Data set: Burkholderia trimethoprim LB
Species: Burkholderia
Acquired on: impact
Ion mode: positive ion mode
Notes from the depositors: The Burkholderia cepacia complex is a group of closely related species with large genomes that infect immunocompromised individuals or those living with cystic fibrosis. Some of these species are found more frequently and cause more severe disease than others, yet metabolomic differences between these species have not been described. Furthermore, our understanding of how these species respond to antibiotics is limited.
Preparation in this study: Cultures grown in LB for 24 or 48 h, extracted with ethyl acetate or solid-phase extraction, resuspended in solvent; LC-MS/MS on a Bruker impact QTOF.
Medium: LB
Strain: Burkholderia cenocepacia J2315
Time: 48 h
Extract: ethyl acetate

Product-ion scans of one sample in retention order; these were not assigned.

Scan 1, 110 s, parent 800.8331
above 10% of base peak at m/z 540.7136 540.2120 410.1542 280.0971.
below 10% at m/z 541.2148 345.0753 283.1060 281.1006.

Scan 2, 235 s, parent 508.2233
above 10% of base peak at m/z 267.1100 264.1019.
below 10% at m/z 386.1609 245.1293.

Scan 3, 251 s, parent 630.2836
above 10% of base peak at m/z 386.6624 386.1615 264.1015.
below 10% at m/z 388.1730 265.1041 245.1286.

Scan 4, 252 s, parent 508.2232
above 10% of base peak at m/z 267.1104 264.1018.
below 10% at m/z 245.1283.

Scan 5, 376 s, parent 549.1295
above 10% of base peak at m/z 549.1279 531.1176 501.0714 275.9985 275.0048 274.0023 231.9915.
below 10% at m/z 532.1189 502.0762 473.0775 469.1010 441.1046 233.9886 232.9951.

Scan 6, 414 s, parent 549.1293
above 10% of base peak at m/z 549.1286 474.1384 473.1311 363.0398 181.0858.
below 10% at m/z 521.1353 475.1383 459.1191 441.1584 364.0418 300.0306 232.0968 182.0889.

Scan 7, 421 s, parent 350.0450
above 10% of base peak at m/z 350.0443 319.9985 302.0410 288.0258 287.0170 270.0693.
below 10% at m/z 320.9988 303.0483 271.9322 271.0723 270.9246 255.0471 97.0751.

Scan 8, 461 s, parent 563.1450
above 10% of base peak at m/z 563.1439 364.0441 363.0406 300.0295 232.0970 182.0894 181.0860.
below 10% at m/z 531.1206 365.0382.

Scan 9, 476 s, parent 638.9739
above 10% of base peak at m/z 321.9868 320.9935 319.9904 277.9802.
below 10% at m/z 279.9755 262.9569.

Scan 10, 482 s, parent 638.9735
above 10% of base peak at m/z 321.9866 320.9926 319.9901 277.9794.
below 10% at m/z 279.9760 278.9819 262.9562.

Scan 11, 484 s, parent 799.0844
above 10% of base peak at m/z 412.0396 411.0367 409.1620.
below 10% at m/z 413.0341 410.1668.

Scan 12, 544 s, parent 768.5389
above 10% of base peak at m/z 398.2413 394.2872 393.2852 377.2621 376.2590.

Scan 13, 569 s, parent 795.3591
above 10% of base peak at m/z 795.3591 410.1773 409.1739.

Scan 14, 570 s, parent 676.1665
above 10% of base peak at m/z 291.9763 290.9817 289.9796.

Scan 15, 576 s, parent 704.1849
above 10% of base peak at m/z 291.9760 290.9819 289.9792.
below 10% at m/z 119.0854.

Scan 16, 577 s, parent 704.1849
above 10% of base peak at m/z 291.9754 290.9817 289.9790.
below 10% at m/z 119.0855.

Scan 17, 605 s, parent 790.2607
above 10% of base peak at m/z 273.2623 272.2587 261.0074 227.2562 226.2534.
below 10% at m/z 519.0107 471.0054 263.0033 262.0098.

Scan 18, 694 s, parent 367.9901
above 10% of base peak at m/z 367.9901 354.9632 353.9683 352.9667 338.9462 337.9436 320.9928 319.9872 309.9499 291.9923.
below 10% at m/z 339.9418 334.0022 305.9702 304.9640 301.0229 290.9854 287.0106 277.9742 276.9695 258.0043.

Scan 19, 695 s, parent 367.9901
above 10% of base peak at m/z 367.9897 354.9628 353.9687 352.9662 339.9401 338.9455 337.9426 319.9861 309.9485 305.9715 291.9915.
below 10% at m/z 334.0015 320.9940 318.9781 306.0067 304.9642 301.0208 290.9820 287.0067 276.9682 273.0262 258.0040.

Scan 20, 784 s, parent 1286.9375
above 10% of base peak at m/z 1286.9348 656.9581 655.9633 654.9606 611.9432.
below 10% at m/z 657.9591 613.9390 612.9480 380.9816.

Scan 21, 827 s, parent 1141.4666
above 10% of base peak at m/z 1141.4648.
below 10% at m/z 155.0700.

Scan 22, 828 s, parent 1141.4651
above 10% of base peak at m/z 1141.4655.
below 10% at m/z 155.0691.

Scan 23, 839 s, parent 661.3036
above 10% of base peak at m/z 661.3014 605.2394 455.1377.

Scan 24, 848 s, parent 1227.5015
above 10% of base peak at m/z 1227.5029.
below 10% at m/z 155.0699.

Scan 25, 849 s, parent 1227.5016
above 10% of base peak at m/z 1227.5032.
below 10% at m/z 155.0697.

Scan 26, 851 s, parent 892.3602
above 10% of base peak at m/z 892.3605 890.3826 889.8776 155.0700.
below 10% at m/z 69.0329.

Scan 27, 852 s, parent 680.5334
above 10% of base peak at m/z 515.8966 515.3948 354.2696 353.2658 350.7592 350.2579 115.0864.
below 10% at m/z 516.3975 369.3112 351.3003 231.1426.

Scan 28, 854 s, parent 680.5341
above 10% of base peak at m/z 515.8967 515.3952 354.2694 353.2661 350.7596 350.2576 115.0863.
below 10% at m/z 516.3978 369.3109 351.3003 351.2610 231.1429.

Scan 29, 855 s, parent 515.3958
above 10% of base peak at m/z 515.3947 387.2415 350.7586 350.2576 313.2052 295.1945 231.1431 223.0485 131.0011 112.0278.
below 10% at m/z 351.2604 331.2155 95.0856.

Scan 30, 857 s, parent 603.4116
above 10% of base peak at m/z 571.3843 333.1560 316.1477 315.1451.
below 10% at m/z 572.3884 334.1581.

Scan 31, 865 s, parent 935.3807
above 10% of base peak at m/z 935.3788 933.4026 932.8983 155.0704.
below 10% at m/z 69.0334.

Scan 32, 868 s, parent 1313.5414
above 10% of base peak at m/z 1313.5381.
below 10% at m/z 155.0700.

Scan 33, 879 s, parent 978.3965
above 10% of base peak at m/z 978.3961 976.4218 975.9195 155.0705.
below 10% at m/z 69.0332.

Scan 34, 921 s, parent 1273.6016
above 10% of base peak at m/z 1273.6024 638.3092 637.3058 581.2429.
below 10% at m/z 639.3123 582.2469.

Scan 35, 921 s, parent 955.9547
above 10% of base peak at m/z 638.3084 637.3051 581.2433.
below 10% at m/z 639.3117 582.2469.

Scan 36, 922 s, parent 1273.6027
above 10% of base peak at m/z 1273.6023 638.3089 637.3057 581.2427.
below 10% at m/z 639.3115.

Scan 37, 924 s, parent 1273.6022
above 10% of base peak at m/z 1273.6028 638.3095 637.3060 581.2436.
below 10% at m/z 639.3124 582.2465.

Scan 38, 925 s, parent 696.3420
above 10% of base peak at m/z 659.2867 638.3094 637.3049 582.2480 581.2440 525.1816 393.0870 337.0248.
below 10% at m/z 639.3093 552.5092 526.1830 147.1167.

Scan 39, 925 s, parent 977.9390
above 10% of base peak at m/z 977.9361 660.2907 659.2879 637.3063.
below 10% at m/z 975.9581 975.4526 974.9526 661.2945 654.3300 638.3111.

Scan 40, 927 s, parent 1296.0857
above 10% of base peak at m/z 1296.0835 978.4354 977.9351 977.4341 660.2906 659.2870 637.3064.
below 10% at m/z 1294.1060 1293.6045 1293.0836 978.9382 975.4551 661.2914.

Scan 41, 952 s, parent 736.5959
above 10% of base peak at m/z 557.4418 382.3011 381.2974 378.2887.
below 10% at m/z 563.5025 557.9430 378.7910.

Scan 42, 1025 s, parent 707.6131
above 10% of base peak at m/z 366.3055 365.3021 115.0865.
below 10% at m/z 564.5057 551.5031.

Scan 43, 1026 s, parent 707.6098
above 10% of base peak at m/z 564.5034 366.3040 365.3024 115.0861.
below 10% at m/z 551.5007 70.0649.

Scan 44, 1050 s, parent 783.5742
above 10% of base peak at m/z 414.2696 413.2660 394.3008 393.2973.
below 10% at m/z 301.1414.

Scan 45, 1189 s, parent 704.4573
above 10% of base peak at m/z 704.4559.
below 10% at m/z 563.5008.

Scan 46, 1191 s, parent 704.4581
above 10% of base peak at m/z 704.4556.
below 10% at m/z 563.5021 561.4855.

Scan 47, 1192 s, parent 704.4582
above 10% of base peak at m/z 704.4575.
below 10% at m/z 563.5012.
